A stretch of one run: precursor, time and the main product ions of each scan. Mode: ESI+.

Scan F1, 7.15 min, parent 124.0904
Peak m/z | 83.057 | 84.042 | 99.941
Rel. Int. | 94 | 100 | 78

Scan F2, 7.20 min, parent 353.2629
Peak m/z | 79.019 | 79.055 | 109.098 | 114.094 | 117.073 | 123.113 | 129.075 | 131.090 | 135.086 | 149.098 | 201.158 | 233.188 | 241.133 | 253.292 | 273.254 | 291.037 | 292.224 | 313.281 | 313.900 | 321.241 | 331.299 | 332.304 | 333.237 | 335.278 | 338.333 | 350.317 | 351.263
Rel. Int. | 10 | 9 | 6 | 10 | 11 | 8 | 7 | 8 | 8 | 9 | 7 | 6 | 8 | 8 | 8 | 6 | 5 | 13 | 7 | 7 | 100 | 21 | 5 | 7 | 10 | 12 | 6

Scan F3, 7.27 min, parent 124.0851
Peak m/z | 83.058 | 84.043 | 95.082 | 124.085
Rel. Int. | 3 | 6 | 2 | 100

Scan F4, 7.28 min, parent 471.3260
Peak m/z | 81.067 | 105.043 | 123.114 | 131.068 | 253.165 | 259.828 | 297.247 | 367.230 | 385.165 | 412.321 | 423.759 | 427.380 | 469.278 | 469.329 | 469.422 | 471.327
Rel. Int. | 4 | 5 | 7 | 6 | 5 | 3 | 4 | 7 | 4 | 7 | 4 | 5 | 4 | 7 | 6 | 100

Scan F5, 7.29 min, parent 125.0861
Peak m/z | 84.044 | 125.087
Rel. Int. | 11 | 100

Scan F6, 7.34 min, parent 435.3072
Peak m/z | 83.009 | 85.100 | 98.983 | 103.037 | 113.130 | 117.089 | 126.137 | 151.102 | 151.145 | 192.082 | 196.975 | 210.033 | 212.999 | 221.131 | 227.152 | 227.195 | 239.149 | 248.019 | 281.234 | 283.222 | 283.261 | 323.106 | 325.096 | 334.953 | 353.201 | 373.246 | 375.278 | 376.821 | 377.208 | 377.259 | 379.373 | 398.410 | 410.278 | 432.264 | 433.287 | 435.311
Rel. Int. | 10 | 15 | 100 | 8 | 9 | 10 | 14 | 17 | 16 | 13 | 12 | 11 | 9 | 9 | 9 | 13 | 10 | 11 | 12 | 11 | 19 | 13 | 9 | 11 | 16 | 11 | 12 | 9 | 11 | 20 | 10 | 15 | 10 | 9 | 22 | 75

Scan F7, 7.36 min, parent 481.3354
Peak m/z | 81.067 | 87.042 | 89.059 | 90.062 | 97.100 | 99.116 | 102.066 | 124.076 | 125.094 | 125.129 | 131.057 | 133.084 | 166.085 | 169.106 | 171.134 | 177.111 | 178.113 | 186.111 | 199.122 | 199.166 | 200.171 | 210.111 | 221.139 | 222.140 | 239.181 | 239.230 | 283.262 | 284.263 | 309.191 | 333.199 | 351.701 | 427.778 | 478.287 | 479.327
Rel. Int. | 2 | 5 | 20 | 2 | 3 | 4 | 2 | 3 | 2 | 2 | 3 | 32 | 4 | 3 | 2 | 13 | 3 | 3 | 4 | 2 | 2 | 2 | 10 | 3 | 3 | 5 | 100 | 15 | 2 | 3 | 2 | 2 | 2 | 7

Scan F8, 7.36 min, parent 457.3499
Peak m/z | 81.028 | 89.058 | 90.053 | 133.085 | 139.133 | 177.107 | 221.138 | 259.082 | 268.817 | 283.262 | 331.270 | 359.188 | 382.030 | 393.733 | 437.337 | 454.319 | 454.732 | 455.319 | 457.348
Rel. Int. | 4 | 4 | 3 | 14 | 4 | 9 | 5 | 3 | 4 | 17 | 3 | 3 | 5 | 4 | 3 | 3 | 3 | 4 | 100

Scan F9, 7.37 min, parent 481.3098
Peak m/z | 87.043 | 89.059 | 97.099 | 102.066 | 117.088 | 124.081 | 133.084 | 134.090 | 146.087 | 155.096 | 175.093 | 177.110 | 222.141 | 239.240 | 265.169 | 283.262 | 284.265 | 285.272 | 310.193 | 331.268 | 353.213 | 479.333 | 481.306
Rel. Int. | 1 | 14 | 1 | 2 | 1 | 2 | 20 | 2 | 1 | 3 | 2 | 13 | 2 | 2 | 3 | 57 | 10 | 2 | 1 | 1 | 3 | 3 | 100

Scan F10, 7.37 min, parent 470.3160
Peak m/z | 85.067 | 85.098 | 87.044 | 107.085 | 117.092 | 133.082 | 137.134 | 144.076 | 147.003 | 155.100 | 155.183 | 191.026 | 195.094 | 200.101 | 237.216 | 239.230 | 241.191 | 255.232 | 281.254 | 283.262 | 284.265 | 285.270 | 289.280 | 307.277 | 351.216 | 353.211 | 356.023 | 393.207 | 397.266 | 407.207 | 464.242 | 467.272 | 467.533 | 468.399 | 470.318
Rel. Int. | 6 | 9 | 4 | 4 | 6 | 5 | 4 | 4 | 3 | 4 | 5 | 3 | 6 | 5 | 4 | 8 | 5 | 5 | 3 | 100 | 24 | 8 | 4 | 5 | 5 | 4 | 3 | 3 | 6 | 3 | 4 | 5 | 4 | 5 | 19

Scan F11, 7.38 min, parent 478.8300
Peak m/z | 83.089 | 85.100 | 87.041 | 89.058 | 95.084 | 97.099 | 123.115 | 124.079 | 128.038 | 131.070 | 133.086 | 137.055 | 144.077 | 155.068 | 158.124 | 177.108 | 179.182 | 188.104 | 210.115 | 218.218 | 223.115 | 239.233 | 240.244 | 283.262 | 284.266 | 285.266 | 351.702 | 353.218 | 362.228 | 379.236 | 429.281 | 438.226 | 467.839 | 470.316
Rel. Int. | 3 | 2 | 2 | 27 | 4 | 4 | 4 | 4 | 4 | 3 | 16 | 2 | 3 | 3 | 3 | 7 | 3 | 4 | 6 | 2 | 2 | 3 | 2 | 100 | 17 | 3 | 3 | 2 | 3 | 2 | 3 | 4 | 2 | 3

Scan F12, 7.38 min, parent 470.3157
Peak m/z | 81.068 | 83.085 | 85.100 | 89.059 | 91.051 | 107.085 | 109.099 | 133.087 | 137.127 | 149.064 | 155.181 | 166.090 | 171.060 | 188.101 | 210.105 | 215.055 | 221.137 | 222.231 | 237.221 | 239.236 | 242.884 | 243.156 | 279.183 | 283.263 | 284.265 | 297.236 | 314.200 | 419.224 | 463.251 | 467.260 | 470.314
Rel. Int. | 5 | 3 | 3 | 13 | 2 | 2 | 4 | 3 | 3 | 4 | 2 | 4 | 2 | 2 | 3 | 3 | 3 | 4 | 3 | 4 | 2 | 2 | 2 | 100 | 19 | 2 | 2 | 2 | 2 | 4 | 7

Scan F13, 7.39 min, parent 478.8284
Peak m/z | 83.083 | 85.102 | 89.057 | 98.986 | 111.113 | 127.146 | 133.083 | 144.077 | 145.014 | 151.149 | 153.124 | 155.102 | 166.089 | 177.110 | 199.133 | 216.165 | 221.141 | 239.231 | 271.155 | 283.262 | 284.269 | 307.218 | 309.194 | 329.223 | 451.781 | 454.482 | 470.310
Rel. Int. | 2 | 3 | 7 | 3 | 2 | 2 | 8 | 3 | 2 | 2 | 2 | 3 | 2 | 6 | 3 | 3 | 3 | 7 | 3 | 100 | 6 | 3 | 2 | 3 | 3 | 3 | 4

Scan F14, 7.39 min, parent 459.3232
Peak m/z | 81.068 | 89.059 | 90.065 | 95.087 | 97.099 | 102.068 | 131.066 | 133.082 | 135.099 | 155.099 | 156.097 | 161.127 | 171.136 | 177.110 | 186.119 | 221.135 | 221.218 | 223.787 | 231.209 | 239.233 | 240.238 | 254.149 | 265.162 | 283.262 | 284.176 | 284.259 | 309.209 | 310.307 | 318.294 | 339.236 | 343.175 | 373.100 | 420.418 | 441.349 | 457.271 | 457.340
Rel. Int. | 2 | 13 | 6 | 2 | 2 | 4 | 3 | 15 | 2 | 5 | 2 | 3 | 3 | 12 | 4 | 4 | 2 | 2 | 3 | 3 | 5 | 3 | 2 | 100 | 2 | 19 | 4 | 7 | 3 | 4 | 3 | 2 | 3 | 2 | 3 | 2

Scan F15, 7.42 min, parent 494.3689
Peak m/z | 89.062 | 117.068 | 133.059 | 133.091 | 137.093 | 205.159 | 206.964 | 224.146 | 228.228 | 237.148 | 255.189 | 255.230 | 256.232 | 257.256 | 279.220 | 292.052 | 365.265 | 376.302 | 386.221 | 395.274 | 402.380 | 435.304 | 436.315 | 437.313 | 442.257 | 446.266 | 449.339 | 450.341 | 457.372 | 477.328 | 478.415 | 491.318 | 494.364
Rel. Int. | 8 | 3 | 3 | 4 | 3 | 4 | 2 | 6 | 3 | 6 | 5 | 100 | 15 | 5 | 4 | 2 | 3 | 4 | 4 | 3 | 2 | 6 | 4 | 5 | 4 | 5 | 7 | 4 | 4 | 3 | 4 | 5 | 15

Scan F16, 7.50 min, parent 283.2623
Peak m/z | 81.063 | 85.100 | 109.097 | 111.118 | 153.129 | 165.159 | 173.039 | 177.127 | 216.923 | 221.131 | 242.091 | 242.280 | 258.964 | 267.110 | 283.260
Rel. Int. | 2 | 2 | 2 | 3 | 1 | 2 | 2 | 2 | 3 | 2 | 1 | 2 | 2 | 2 | 100

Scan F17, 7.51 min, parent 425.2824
Peak m/z | 89.054 | 117.097 | 121.098 | 138.180 | 177.127 | 189.087 | 224.115 | 247.240 | 250.251 | 263.217 | 265.033 | 352.197 | 417.810 | 425.287
Rel. Int. | 3 | 4 | 3 | 2 | 3 | 4 | 3 | 3 | 2 | 3 | 4 | 2 | 3 | 100

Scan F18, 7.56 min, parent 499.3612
Peak m/z | 81.072 | 89.058 | 103.073 | 111.119 | 134.107 | 149.136 | 151.149 | 153.126 | 160.079 | 162.074 | 186.134 | 209.113 | 217.197 | 243.080 | 248.891 | 262.267 | 291.230 | 297.278 | 317.243 | 319.306 | 321.282 | 364.325 | 378.353 | 379.325 | 390.136 | 412.306 | 439.083 | 457.279 | 483.374 | 483.438 | 497.178 | 497.340 | 497.400 | 497.421 | 499.355
Rel. Int. | 4 | 4 | 3 | 3 | 3 | 2 | 3 | 3 | 2 | 3 | 2 | 3 | 3 | 3 | 3 | 5 | 4 | 6 | 3 | 2 | 2 | 2 | 2 | 3 | 3 | 2 | 3 | 3 | 3 | 3 | 4 | 15 | 2 | 3 | 100

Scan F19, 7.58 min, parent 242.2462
Peak m/z | 81.068 | 122.103 | 168.175 | 192.245 | 198.188 | 227.745 | 242.246
Rel. Int. | 5 | 5 | 4 | 4 | 4 | 6 | 100

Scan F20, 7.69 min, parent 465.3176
Peak m/z | 90.065 | 95.082 | 164.136 | 177.105 | 182.034 | 210.118 | 212.170 | 218.087 | 223.064 | 223.122 | 228.199 | 254.134 | 254.212 | 255.247 | 267.185 | 277.151 | 298.282 | 300.030 | 312.068 | 333.191 | 343.239 | 345.276 | 371.094 | 384.314 | 403.290 | 405.295 | 406.311 | 422.304 | 428.798 | 445.383 | 462.728 | 463.273 | 463.306 | 463.334 | 463.467 | 465.315
Rel. Int. | 4 | 4 | 3 | 8 | 4 | 7 | 6 | 3 | 3 | 4 | 4 | 4 | 6 | 6 | 3 | 4 | 8 | 6 | 5 | 4 | 4 | 7 | 4 | 4 | 4 | 15 | 6 | 4 | 4 | 3 | 3 | 4 | 9 | 9 | 6 | 100

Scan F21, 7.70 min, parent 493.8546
Peak m/z | 89.059 | 97.100 | 133.084 | 144.074 | 177.109 | 188.095 | 221.148 | 250.192 | 255.228 | 267.147 | 283.261 | 297.260 | 301.288 | 333.188 | 337.165 | 357.333 | 362.216 | 373.201 | 418.178 | 419.216 | 420.222 | 433.327 | 435.258 | 448.836 | 451.313 | 463.326 | 484.257 | 485.347 | 485.846
Rel. Int. | 98 | 41 | 74 | 59 | 91 | 43 | 65 | 76 | 85 | 48 | 50 | 54 | 33 | 31 | 54 | 33 | 41 | 59 | 33 | 43 | 44 | 35 | 33 | 39 | 61 | 46 | 44 | 31 | 100

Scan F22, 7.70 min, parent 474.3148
Peak m/z | 89.059 | 96.085 | 131.064 | 133.084 | 151.094 | 177.111 | 185.068 | 199.146 | 219.120 | 239.198 | 283.263 | 309.276 | 310.283 | 322.734 | 375.320 | 389.285 | 394.787 | 435.351 | 459.375 | 460.289 | 463.322 | 471.334 | 472.338 | 474.312
Rel. Int. | 6 | 6 | 9 | 8 | 8 | 18 | 6 | 8 | 8 | 7 | 10 | 42 | 13 | 10 | 6 | 5 | 6 | 6 | 9 | 9 | 9 | 34 | 8 | 100

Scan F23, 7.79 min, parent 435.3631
Peak m/z | 85.094 | 98.982 | 116.992 | 125.081 | 125.125 | 154.122 | 199.166 | 213.007 | 235.238 | 255.229 | 267.171 | 283.259 | 308.058 | 315.304 | 328.065 | 333.235 | 381.319 | 417.083
Rel. Int. | 4 | 100 | 13 | 6 | 4 | 4 | 4 | 10 | 5 | 7 | 5 | 5 | 4 | 5 | 5 | 4 | 5 | 4

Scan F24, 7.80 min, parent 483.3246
Peak m/z | 133.084 | 144.953 | 163.150 | 177.112 | 221.125 | 227.998 | 230.865 | 253.257 | 280.234 | 365.177 | 392.242 | 422.155 | 474.795 | 476.315 | 477.258 | 480.060 | 481.045 | 481.312 | 481.350
Rel. Int. | 19 | 6 | 4 | 5 | 7 | 5 | 4 | 7 | 4 | 5 | 4 | 4 | 4 | 4 | 6 | 5 | 4 | 31 | 100

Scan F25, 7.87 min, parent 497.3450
Peak m/z | 89.058 | 97.101 | 121.062 | 131.063 | 133.085 | 138.133 | 159.040 | 166.171 | 177.109 | 195.125 | 205.194 | 221.136 | 224.995 | 227.205 | 299.328 | 311.294 | 312.294 | 316.715 | 318.325 | 319.299 | 325.349 | 338.355 | 350.225 | 360.962 | 375.331 | 411.191 | 453.334 | 494.311 | 494.558 | 494.696 | 494.773 | 494.818 | 495.333 | 495.594 | 495.805 | 497.343
Rel. Int. | 9 | 4 | 2 | 3 | 6 | 4 | 3 | 2 | 6 | 3 | 3 | 4 | 2 | 5 | 2 | 33 | 6 | 3 | 2 | 3 | 3 | 3 | 3 | 5 | 4 | 3 | 2 | 12 | 6 | 3 | 2 | 15 | 11 | 2 | 2 | 100

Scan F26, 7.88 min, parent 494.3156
Peak m/z | 85.100 | 89.058 | 98.986 | 113.058 | 133.085 | 134.083 | 171.136 | 177.113 | 199.166 | 221.137 | 227.198 | 259.029 | 271.747 | 279.190 | 283.246 | 297.282 | 298.277 | 309.181 | 311.292 | 312.298 | 313.301 | 375.258 | 378.341 | 388.322 | 435.315 | 485.235 | 492.357 | 492.429
Rel. Int. | 12 | 38 | 12 | 10 | 38 | 13 | 49 | 47 | 16 | 12 | 6 | 8 | 9 | 9 | 13 | 59 | 20 | 7 | 100 | 21 | 20 | 7 | 8 | 6 | 9 | 7 | 8 | 7

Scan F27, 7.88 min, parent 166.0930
Peak m/z | 122.070 | 124.085 | 125.071 | 149.096 | 166.096
Rel. Int. | 5 | 97 | 14 | 8 | 100

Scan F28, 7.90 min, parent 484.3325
Peak m/z | 81.030 | 83.082 | 85.103 | 89.063 | 109.101 | 115.110 | 117.072 | 127.141 | 133.085 | 168.186 | 173.148 | 189.119 | 189.166 | 193.154 | 195.140 | 210.114 | 241.188 | 254.133 | 267.275 | 268.264 | 285.254 | 291.215 | 311.296 | 312.295 | 361.308 | 437.240 | 445.300 | 465.382 | 469.331 | 481.304 | 481.359 | 482.261 | 482.363
Rel. Int. | 9 | 4 | 6 | 8 | 6 | 25 | 6 | 8 | 6 | 5 | 17 | 6 | 6 | 5 | 10 | 8 | 6 | 6 | 5 | 6 | 6 | 5 | 100 | 11 | 8 | 5 | 5 | 5 | 8 | 11 | 11 | 9 | 6

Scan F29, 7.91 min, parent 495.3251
Peak m/z | 87.043 | 89.058 | 102.070 | 117.091 | 124.078 | 131.070 | 133.084 | 143.106 | 174.158 | 175.096 | 177.111 | 178.112 | 221.144 | 265.163 | 267.268 | 283.172 | 311.292 | 312.296 | 313.302 | 493.345 | 495.322
Rel. Int. | 2 | 20 | 4 | 2 | 2 | 5 | 18 | 2 | 3 | 3 | 14 | 3 | 3 | 3 | 5 | 2 | 86 | 20 | 3 | 3 | 100

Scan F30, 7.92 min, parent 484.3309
Peak m/z | 81.026 | 81.066 | 89.058 | 109.102 | 117.096 | 118.096 | 123.116 | 133.087 | 135.088 | 166.082 | 171.162 | 173.127 | 175.126 | 188.102 | 210.115 | 232.130 | 240.151 | 267.265 | 269.279 | 311.294 | 312.295 | 313.294 | 321.241 | 369.240 | 369.268 | 389.247 | 417.347 | 469.336 | 481.255 | 481.336 | 481.789 | 482.353
Rel. Int. | 2 | 2 | 16 | 2 | 3 | 3 | 3 | 6 | 3 | 3 | 2 | 3 | 3 | 3 | 6 | 4 | 3 | 3 | 3 | 100 | 17 | 5 | 4 | 2 | 3 | 2 | 3 | 3 | 4 | 3 | 3 | 4

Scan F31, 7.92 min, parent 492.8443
Peak m/z | 85.100 | 89.058 | 90.039 | 95.084 | 98.977 | 99.113 | 111.115 | 133.085 | 177.114 | 178.111 | 188.103 | 199.163 | 209.177 | 221.135 | 224.203 | 241.225 | 243.140 | 254.140 | 267.281 | 285.141 | 296.930 | 309.185 | 311.293 | 312.296 | 480.950 | 484.343 | 484.856
Rel. Int. | 2 | 15 | 3 | 5 | 4 | 2 | 4 | 9 | 5 | 2 | 4 | 2 | 3 | 4 | 3 | 2 | 2 | 2 | 3 | 3 | 2 | 2 | 100 | 17 | 4 | 3 | 4

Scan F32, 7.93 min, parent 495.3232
Peak m/z | 83.085 | 89.057 | 91.063 | 107.084 | 131.064 | 133.085 | 155.094 | 160.119 | 175.093 | 177.110 | 188.101 | 199.129 | 200.124 | 208.124 | 221.141 | 256.243 | 266.167 | 267.265 | 283.155 | 311.293 | 312.296 | 313.288 | 373.852 | 391.146 | 393.295 | 409.279 | 416.234 | 493.350 | 495.324
Rel. Int. | 1 | 2 | 1 | 1 | 1 | 7 | 1 | 1 | 1 | 3 | 1 | 1 | 1 | 1 | 1 | 1 | 1 | 2 | 1 | 25 | 7 | 1 | 1 | 1 | 1 | 1 | 1 | 1 | 100

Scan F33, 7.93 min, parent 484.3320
Peak m/z | 81.029 | 81.068 | 83.086 | 85.101 | 89.057 | 95.084 | 96.087 | 99.082 | 109.100 | 115.074 | 121.103 | 125.132 | 129.085 | 144.072 | 166.085 | 173.153 | 177.111 | 178.118 | 188.079 | 188.097 | 203.158 | 210.095 | 232.123 | 254.135 | 265.164 | 267.261 | 299.237 | 311.293 | 312.297 | 313.297 | 351.698 | 465.440 | 481.258 | 481.300 | 481.347 | 482.351
Rel. Int. | 3 | 7 | 4 | 15 | 5 | 3 | 3 | 5 | 4 | 3 | 4 | 3 | 3 | 6 | 3 | 4 | 3 | 3 | 4 | 3 | 3 | 4 | 3 | 3 | 6 | 7 | 3 | 100 | 21 | 3 | 4 | 4 | 3 | 3 | 8 | 4

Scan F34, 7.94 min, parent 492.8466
Peak m/z | 89.057 | 115.112 | 133.086 | 146.918 | 155.093 | 186.116 | 190.119 | 199.162 | 244.160 | 256.015 | 265.190 | 267.061 | 267.195 | 269.283 | 271.207 | 311.292 | 312.303 | 313.297 | 317.306 | 321.189 | 341.254 | 353.207 | 377.221 | 430.925 | 431.516 | 431.664 | 434.346 | 452.375 | 475.417 | 484.330 | 485.815 | 491.104
Rel. Int. | 30 | 8 | 13 | 9 | 13 | 6 | 9 | 5 | 8 | 8 | 8 | 6 | 6 | 9 | 8 | 100 | 30 | 10 | 6 | 9 | 6 | 5 | 8 | 10 | 7 | 5 | 7 | 8 | 7 | 9 | 7 | 6

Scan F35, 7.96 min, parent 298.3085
Peak m/z | 81.069 | 83.087 | 151.092 | 216.112 | 256.261 | 257.262 | 266.952 | 285.024 | 296.347 | 298.307
Rel. Int. | 4 | 4 | 3 | 3 | 23 | 4 | 3 | 3 | 5 | 100

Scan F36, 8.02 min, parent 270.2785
Peak m/z | 148.086 | 270.279
Rel. Int. | 5 | 100

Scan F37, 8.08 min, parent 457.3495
Peak m/z | 310.938 | 311.294 | 312.301 | 313.301 | 383.292 | 412.364 | 457.356
Rel. Int. | 6 | 68 | 18 | 8 | 11 | 7 | 100

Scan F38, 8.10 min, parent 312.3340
Peak m/z | 105.960 | 109.101 | 121.099 | 135.078 | 189.116 | 212.854 | 272.138 | 309.779 | 310.170 | 310.303 | 310.832
Rel. Int. | 74 | 67 | 65 | 37 | 56 | 49 | 72 | 49 | 56 | 100 | 49

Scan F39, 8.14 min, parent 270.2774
Peak m/z | 85.084 | 95.092 | 97.099 | 113.095 | 147.054 | 149.133 | 181.934 | 229.125 | 252.270 | 253.144 | 254.244 | 270.277
Rel. Int. | 2 | 3 | 4 | 2 | 2 | 2 | 2 | 2 | 3 | 2 | 2 | 100

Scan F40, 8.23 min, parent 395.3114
Peak m/z | 95.090 | 129.064 | 259.243 | 265.246 | 302.709 | 354.295 | 393.203 | 395.315
Rel. Int. | 11 | 7 | 5 | 6 | 9 | 4 | 7 | 100

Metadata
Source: Homo sapiens
Acquired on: maXis impact HD
Run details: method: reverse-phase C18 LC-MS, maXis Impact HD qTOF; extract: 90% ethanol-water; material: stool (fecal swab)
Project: American Gut Phase 1 - Metabolomics
